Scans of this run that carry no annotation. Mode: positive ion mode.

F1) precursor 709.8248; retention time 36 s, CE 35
87.9929 27
89.0604 100
133.0870 54
277.2190 34
368.7336 27
496.2750 57
552.3380 30
608.3992 49
623.5495 29
664.4648 43

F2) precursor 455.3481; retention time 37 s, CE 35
81.9318 46
89.0598 56
95.8923 52
133.0861 100
135.8721 50
177.0330 47
219.1285 51
244.9916 51
309.2576 55

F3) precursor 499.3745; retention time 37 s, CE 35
73.8951 41
89.0599 85
133.0861 79
164.9213 100
199.1259 43
212.9433 51
266.0264 54
294.8794 86
362.8674 93
389.9671 49

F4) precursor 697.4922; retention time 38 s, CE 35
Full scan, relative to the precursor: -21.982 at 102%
87.9348 75
89.0599 100
377.2917 78
381.3477 79
439.8947 71

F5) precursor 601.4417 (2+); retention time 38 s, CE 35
133.0861 29
173.4623 100
177.1123 15
415.2561 9
569.9819 9
707.3900 9
726.9216 9
859.3649 8
895.3492 9
901.7979 8

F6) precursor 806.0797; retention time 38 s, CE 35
89.0599 73
133.0860 100
177.1123 94
196.2333 50
289.8505 54
318.9794 53
459.3274 61
610.9122 64
649.7342 77
732.8696 68

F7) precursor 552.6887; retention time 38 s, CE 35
79.9725 32
89.0597 84
114.9396 33
122.9602 42
133.0860 100
156.0684 38
178.8576 32
228.1365 37
255.2931 37
411.8294 33

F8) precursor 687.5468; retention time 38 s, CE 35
87.0442 50
89.0598 100
133.0861 79
165.1861 44
177.1123 62
227.9526 53
299.1513 54
386.7457 47
687.5491 64

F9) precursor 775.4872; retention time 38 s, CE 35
89.0596 96
133.0862 97
177.1121 99
191.8274 80
222.9417 72
266.7962 80
278.3133 100

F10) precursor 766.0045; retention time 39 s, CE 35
109.0746 52
134.9303 72
151.1509 73
340.7345 72
342.9680 93
404.8448 89
416.4852 79
682.0527 100
756.1945 93

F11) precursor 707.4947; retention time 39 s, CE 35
89.0603 15
133.0870 18
383.1446 24
439.2082 43
472.4190 10
495.2721 100
497.6694 10
551.3340 46
607.3976 35
663.4611 48

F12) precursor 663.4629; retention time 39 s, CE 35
205.8745 7
327.0785 19
383.1424 22
439.2047 31
439.2357 7
495.2675 52
551.3293 34
607.3928 36
643.2442 7
663.4656 100

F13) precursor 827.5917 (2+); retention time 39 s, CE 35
136.6042 8
142.6657 9
156.9028 11
162.9576 11
173.4543 49
173.4640 100
320.3351 13
1165.0447 13
1609.1234 17
1630.0084 14

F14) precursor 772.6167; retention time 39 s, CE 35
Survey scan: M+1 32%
89.0598 100
133.0862 78
182.0724 64
199.8474 79
217.0396 62
271.1397 77
411.9114 78
492.0929 69
681.1493 78
751.8265 89

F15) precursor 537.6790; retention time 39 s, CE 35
80.0788 33
80.8839 48
89.0598 100
135.9018 42
147.9034 40
216.0233 40
394.6562 49
408.2941 40

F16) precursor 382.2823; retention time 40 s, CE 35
115.0756 100
124.8653 37
164.9209 66
298.8876 42

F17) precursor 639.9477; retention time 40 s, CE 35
79.9103 52
89.0597 100
113.9036 53
218.9902 53
287.1170 53
369.9079 56
468.2662 68
469.4262 58

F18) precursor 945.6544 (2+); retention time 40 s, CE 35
173.4540 47
173.4637 100
234.4831 12
239.3930 12
407.6479 11
670.8760 11
772.4755 13
806.9631 11
1803.8086 11
1874.1155 13

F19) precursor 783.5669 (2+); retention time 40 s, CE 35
173.4576 100
173.4671 23
258.8716 9
305.3827 9
360.0751 9
378.1313 9
806.5165 9
919.5352 9
1349.1505 12
1522.0553 11

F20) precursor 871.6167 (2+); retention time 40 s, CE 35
147.3390 24
147.3479 28
147.3580 76
147.3678 32
147.3870 21
173.4562 100
173.4658 51
314.0619 23
405.4451 26
800.2520 26

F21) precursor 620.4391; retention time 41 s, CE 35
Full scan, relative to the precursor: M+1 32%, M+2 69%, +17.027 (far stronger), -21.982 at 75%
87.0443 13
89.0598 35
133.0861 33
177.1120 12
256.8142 12
277.2159 28
491.2853 14
598.8488 12
603.4130 36
620.4428 100

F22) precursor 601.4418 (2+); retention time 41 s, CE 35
133.0861 100
173.4558 100
173.4654 71
177.1124 32
212.4523 22
221.6409 23
293.2027 23
366.1314 26
417.2596 37
448.3188 22

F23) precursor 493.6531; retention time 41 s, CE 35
89.0598 100
133.0860 80
189.1906 71
220.9365 61
299.8737 64
444.8421 75

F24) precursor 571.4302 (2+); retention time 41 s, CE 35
133.0861 54
134.0897 16
173.4588 100
177.1127 22
368.8232 15
371.2296 18
373.2350 14
436.8127 15
555.4387 33
573.3638 16

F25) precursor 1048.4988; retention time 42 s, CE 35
121.9549 54
126.9301 66
159.2023 83
255.2336 89
308.3553 74
406.4316 77
549.4105 96
560.9816 85
694.0630 85
1043.2872 100

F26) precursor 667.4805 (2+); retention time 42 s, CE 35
133.0860 23
173.4587 100
216.1678 12
277.4343 11
335.5065 11
353.9841 11
401.7867 11
669.4211 25
804.8494 13
813.7769 12

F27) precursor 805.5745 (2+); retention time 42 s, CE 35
173.4572 100
173.4662 23
218.6322 10
242.2457 10
330.6472 12
686.4059 13
688.0510 14
805.5795 27
900.2563 12
1566.0891 15

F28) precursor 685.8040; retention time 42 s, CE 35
89.0597 100
103.8877 41
133.0860 91
170.8745 34
251.2857 46
252.0199 39
267.3253 35
312.1349 34
359.8432 36

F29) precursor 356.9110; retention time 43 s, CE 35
90.9542 24
90.9768 100
117.9980 24
144.8260 19
220.9353 87
288.9221 33
328.8651 30
334.6819 23

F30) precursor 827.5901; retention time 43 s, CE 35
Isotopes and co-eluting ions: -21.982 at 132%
89.0596 40
98.1231 38
100.9513 44
119.1033 64
145.0418 73
218.1126 89
309.8990 75
337.0493 84
805.5645 100

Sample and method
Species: Homo sapiens
Mass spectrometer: Obitrap ID-X Tribrid
Clinical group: deceased body donor
Material: tibial bone
Decomposition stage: Fresh
Method: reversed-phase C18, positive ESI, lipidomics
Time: 2-10 days (fresh, pre-placement)
Dataset: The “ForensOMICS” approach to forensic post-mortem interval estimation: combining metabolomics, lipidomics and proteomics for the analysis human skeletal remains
